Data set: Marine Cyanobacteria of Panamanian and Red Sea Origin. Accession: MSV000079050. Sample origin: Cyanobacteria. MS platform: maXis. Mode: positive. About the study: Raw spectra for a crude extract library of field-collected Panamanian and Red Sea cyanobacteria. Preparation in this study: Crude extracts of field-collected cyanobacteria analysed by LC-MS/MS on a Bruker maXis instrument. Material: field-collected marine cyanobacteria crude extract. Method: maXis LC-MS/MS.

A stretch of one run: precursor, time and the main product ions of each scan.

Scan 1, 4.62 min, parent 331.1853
#	mass	relative abundance
1	55.9433	253
2	135.0805	222
3	147.1240	222
4	149.0941	176
5	149.1321	218
6	155.1070	169
7	157.1001	238
8	172.9942	218
9	181.1017	222
10	187.1142	230
11	187.1448	230
12	189.1273	299
13	197.1324	176
14	217.1600	199
15	233.1532	291
16	238.1874	276
17	253.1611	310
18	255.1744	238
19	271.1331	234
20	275.2010	188
21	287.0705	172
22	293.2119	264
23	295.2209	176
24	297.1869	172
25	315.1887	268
26	329.0748	326
27	329.1707	295
28	331.1855	1000

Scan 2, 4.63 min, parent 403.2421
#	mass	relative abundance
1	105.0682	60
2	107.0855	39
3	121.0987	34
4	148.1026	37
5	151.0335	36
6	157.1000	36
7	159.1186	34
8	163.1086	31
9	179.1134	39
10	195.0992	31
11	199.0851	37
12	225.1819	60
13	248.2012	55
14	254.1590	36
15	287.1814	38
16	303.1523	43
17	305.1310	42
18	323.2167	34
19	326.7052	36
20	343.2259	219
21	344.2229	70
22	350.1580	37
23	370.1832	38
24	383.3297	47
25	395.3074	38
26	401.2495	218
27	401.3318	50
28	403.2458	1000

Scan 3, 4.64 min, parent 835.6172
#	mass	relative abundance
1	75.0425	95
2	102.0527	95
3	127.0730	89
4	163.1103	168
5	173.0988	75
6	173.1328	80
7	184.0730	82
8	195.1364	121
9	199.1581	82
10	247.1688	82
11	255.2056	124
12	259.2029	82
13	277.1825	83
14	289.0989	89
15	293.7162	95
16	327.2087	88
17	455.2474	108
18	500.3282	83
19	504.1374	91
20	514.3612	82
21	541.3369	149
22	557.2979	78
23	581.8149	83
24	624.2596	83
25	631.8455	82
26	803.5949	82
27	833.6066	99
28	835.6252	1000

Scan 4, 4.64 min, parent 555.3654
#	mass	relative abundance
1	109.0992	73
2	124.0513	58
3	133.0873	127
4	137.0466	48
5	171.1398	95
6	172.0877	60
7	177.1139	49
8	185.1538	1000
9	186.1160	51
10	186.1589	71
11	195.0758	58
12	255.2096	58
13	273.0674	67
14	277.1659	54
15	289.1361	55
16	302.6693	60
17	303.1046	130
18	303.1470	54
19	317.2381	86
20	333.1051	81
21	335.1820	49
22	342.1839	62
23	343.2226	50
24	379.2690	73
25	495.1911	58
26	550.3179	54
27	553.2778	65
28	555.3614	157

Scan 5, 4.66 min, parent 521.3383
#	mass	relative abundance
1	109.0650	56
2	129.0545	220
3	166.0442	65
4	169.1196	81
5	171.1131	56
6	197.1226	61
7	199.1466	55
8	203.0301	60
9	207.2115	55
10	267.1653	68
11	277.1678	52
12	303.1024	85
13	304.1655	103
14	315.2021	66
15	319.1851	57
16	327.1976	86
17	339.1001	103
18	349.2315	55
19	359.2284	149
20	361.2322	60
21	364.1509	55
22	365.7307	56
23	375.1817	66
24	410.7137	64
25	449.3610	55
26	459.2720	56
27	482.3402	57
28	519.3125	1000

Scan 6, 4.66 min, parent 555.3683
#	mass	relative abundance
1	107.0820	58
2	111.0445	67
3	129.0559	74
4	168.1085	75
5	171.1369	306
6	185.1529	1000
7	186.1582	150
8	187.1589	60
9	197.1297	109
10	213.0988	76
11	225.1853	128
12	251.1664	62
13	257.0911	60
14	260.1512	76
15	302.1743	83
16	303.1092	67
17	304.1086	58
18	309.1703	78
19	345.1637	69
20	349.0994	60
21	361.2365	88
22	423.2728	84
23	458.4072	82
24	466.7740	78
25	488.5846	86
26	510.7180	74
27	552.2958	61
28	553.2187	60

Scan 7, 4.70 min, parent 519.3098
#	mass	relative abundance
1	95.0859	50
2	117.1112	46
3	127.0416	45
4	136.0598	46
5	137.0513	49
6	137.1002	45
7	199.1503	38
8	207.0965	41
9	217.1709	49
10	223.1792	45
11	229.1580	47
12	235.1519	45
13	243.1353	41
14	249.1908	45
15	258.1515	44
16	267.1391	34
17	268.1565	41
18	273.0522	33
19	357.2051	43
20	359.2241	92
21	361.1496	42
22	384.7140	49
23	391.2403	34
24	447.9284	45
25	481.3859	43
26	504.3757	36
27	517.3066	35
28	519.3134	1000

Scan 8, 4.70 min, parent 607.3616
#	mass	relative abundance
1	91.0568	58
2	127.0842	58
3	137.0972	81
4	182.1202	61
5	184.0756	82
6	204.1054	59
7	229.0661	55
8	248.2075	89
9	287.1235	80
10	301.0909	66
11	303.1042	72
12	328.0952	52
13	331.1796	82
14	351.7273	57
15	357.2114	61
16	366.4420	51
17	387.2498	89
18	393.1466	56
19	413.2809	53
20	416.2376	59
21	430.1931	56
22	470.7654	51
23	498.7876	52
24	560.2570	52
25	604.4079	67
26	605.2901	52
27	605.4241	76
28	607.3656	1000

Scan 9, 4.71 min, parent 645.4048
#	mass	relative abundance
1	100.1102	451
2	162.1124	271
3	169.0484	210
4	171.1390	210
5	185.1541	1000
6	186.1561	197
7	295.2036	205
8	317.2372	219
9	321.2063	205
10	331.1882	404
11	333.1085	221
12	334.2087	271
13	335.1924	260
14	347.1827	189
15	497.3420	339
16	500.3286	202
17	500.8195	227
18	531.7257	191
19	569.3960	265
20	593.8763	363
21	597.2391	208
22	611.3759	210
23	613.3951	186
24	641.4265	243
25	642.4216	519
26	643.2858	229
27	643.3460	249
28	643.4293	748

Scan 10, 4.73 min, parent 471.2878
#	mass	relative abundance
1	135.0502	73
2	139.1276	66
3	145.1020	81
4	165.0973	73
5	167.1043	79
6	180.0735	69
7	185.1526	103
8	186.1561	77
9	189.0878	59
10	204.1425	73
11	219.0538	68
12	233.1191	74
13	248.2023	64
14	261.1482	58
15	272.1063	69
16	305.1687	69
17	307.2313	51
18	311.1996	52
19	312.1112	68
20	363.1639	68
21	417.6632	70
22	444.2531	75
23	469.2071	52
24	471.2915	1000

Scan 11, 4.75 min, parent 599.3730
#	mass	relative abundance
1	109.0661	38
2	163.1156	28
3	184.0720	30
4	185.0745	36
5	185.1535	305
6	186.1552	35
7	204.0402	32
8	217.1241	29
9	258.1375	26
10	293.2056	26
11	295.1594	30
12	303.1042	29
13	333.1178	31
14	347.1305	39
15	382.1867	26
16	389.2691	42
17	425.2841	36
18	441.2878	81
19	442.2798	40
20	455.2957	53
21	456.3062	27
22	535.3212	44
23	567.3471	116
24	568.3526	37
25	569.3521	26
26	597.2987	31
27	597.3972	253
28	599.3759	1000

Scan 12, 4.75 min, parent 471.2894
#	mass	relative abundance
1	127.0820	84
2	131.0846	103
3	133.1044	74
4	158.1046	87
5	167.1117	62
6	185.0927	85
7	186.1579	64
8	193.0755	78
9	221.1153	98
10	248.1913	82
11	261.1941	61
12	273.0587	74
13	283.1894	62
14	301.2121	65
15	331.1559	91
16	335.1890	97
17	339.2520	62
18	344.0180	88
19	349.1997	62
20	365.1518	68
21	389.1820	92
22	392.7054	84
23	453.2495	62
24	464.8252	85
25	469.1982	92
26	469.2930	198
27	469.3739	61
28	471.2918	1000
